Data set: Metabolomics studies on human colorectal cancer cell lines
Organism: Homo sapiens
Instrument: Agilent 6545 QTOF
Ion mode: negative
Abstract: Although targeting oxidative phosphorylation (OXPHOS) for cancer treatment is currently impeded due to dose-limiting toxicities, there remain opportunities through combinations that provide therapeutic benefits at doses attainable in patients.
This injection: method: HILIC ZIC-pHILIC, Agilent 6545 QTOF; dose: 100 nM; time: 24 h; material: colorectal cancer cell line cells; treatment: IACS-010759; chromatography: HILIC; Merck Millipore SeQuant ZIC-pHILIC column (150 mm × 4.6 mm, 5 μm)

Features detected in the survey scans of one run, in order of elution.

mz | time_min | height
342.047 | 2.09 | 8.3e3
190.998 | 2.09 | 4.6e3
233.039 | 2.10 | 1.0e4
405.073 | 2.10 | 1.0e4
408.082 | 2.10 | 9.7e3
451.101 | 2.10 | 9.6e3
687.123 | 2.10 | 9.4e3
669.113 | 2.10 | 9.2e3
525.576 | 2.10 | 9.2e3
707.598 | 2.10 | 9.1e3
372.121 | 2.10 | 9.0e3
853.172 | 2.10 | 8.9e3
484.074 | 2.10 | 7.2e3
121.029 | 2.10 | 7.0e3
478.397 | 2.10 | 6.6e3
206.026 | 2.10 | 6.5e3
425.585 | 2.10 | 6.4e3
303.113 | 2.10 | 6.2e3
224.038 | 2.10 | 6.0e3
189.047 | 2.10 | 5.9e3
834.167 | 2.10 | 5.8e3
503.076 | 2.10 | 5.7e3
316.535 | 2.10 | 5.4e3
139.019 | 2.10 | 5.3e3
870.190 | 2.10 | 5.2e3
254.042 | 2.10 | 5.2e3
505.048 | 2.10 | 4.8e3
139.999 | 2.10 | 4.7e3
467.076 | 2.10 | 4.0e3
744.114 | 2.10 | 3.8e3
1108.159 | 2.10 | 3.7e3
445.066 | 2.10 | 3.5e3
124.988 | 2.10 | 3.4e3
134.025 | 2.10 | 3.2e3
817.649 | 2.10 | 3.1e3
162.020 | 2.10 | 3.1e3
626.619 | 2.10 | 2.6e3
108.044 | 2.10 | 2.5e3
586.109 | 2.10 | 2.5e3
164.006 | 2.10 | 2.4e3
508.110 | 2.11 | 1.0e4
251.030 | 2.11 | 9.6e3
477.731 | 2.11 | 9.6e3
507.586 | 2.11 | 9.2e3
344.062 | 2.11 | 9.1e3
165.019 | 2.11 | 9.0e3
374.108 | 2.11 | 8.8e3
688.115 | 2.11 | 8.2e3
208.042 | 2.11 | 6.5e3
346.119 | 2.11 | 5.7e3
251.049 | 2.11 | 5.7e3
282.061 | 2.11 | 5.7e3
165.036 | 2.11 | 5.4e3
294.541 | 2.11 | 5.3e3
147.008 | 2.11 | 5.3e3
449.062 | 2.11 | 5.3e3
395.079 | 2.11 | 4.8e3
449.088 | 2.11 | 3.2e3
158.025 | 2.11 | 2.6e3
489.073 | 2.11 | 2.3e3
740.168 | 2.11 | 2.3e3
268.010 | 2.13 | 9.5e3
347.124 | 2.13 | 9.2e3
158.010 | 2.13 | 4.9e3
240.999 | 2.13 | 3.9e3
209.046 | 2.13 | 2.8e3
88.988 | 2.13 | 2.8e3
96.009 | 2.13 | 2.5e3
240.015 | 2.13 | 2.4e3
330.117 | 2.14 | 7.3e3
273.997 | 2.14 | 2.6e3
268.028 | 2.15 | 5.3e3
86.024 | 2.15 | 4.0e3
94.005 | 2.15 | 2.4e3
644.988 | 2.15 | 2.2e3
1007.001 | 2.16 | 2.9e3
471.966 | 2.17 | 2.2e3
544.991 | 2.18 | 2.8e3
352.097 | 2.18 | 2.7e3
331.001 | 2.18 | 2.6e3
594.989 | 2.18 | 2.2e3
334.048 | 2.18 | 2.1e3
147.043 | 2.23 | 2.1e3
494.993 | 2.24 | 3.5e3
294.538 | 2.24 | 2.2e3
560.899 | 2.26 | 6.1e3
603.986 | 2.26 | 2.8e3
478.090 | 2.28 | 2.2e3
191.034 | 2.28 | 2.1e3
342.048 | 2.29 | 2.2e3
394.998 | 2.32 | 3.7e3
416.111 | 2.34 | 9.6e3
254.001 | 2.35 | 2.4e3
303.544 | 2.36 | 2.1e3
141.924 | 2.38 | 2.9e3
225.005 | 2.40 | 2.4e3
347.121 | 2.41 | 2.4e3
326.053 | 2.42 | 6.3e3
294.985 | 2.42 | 4.2e3
250.976 | 2.42 | 2.8e3
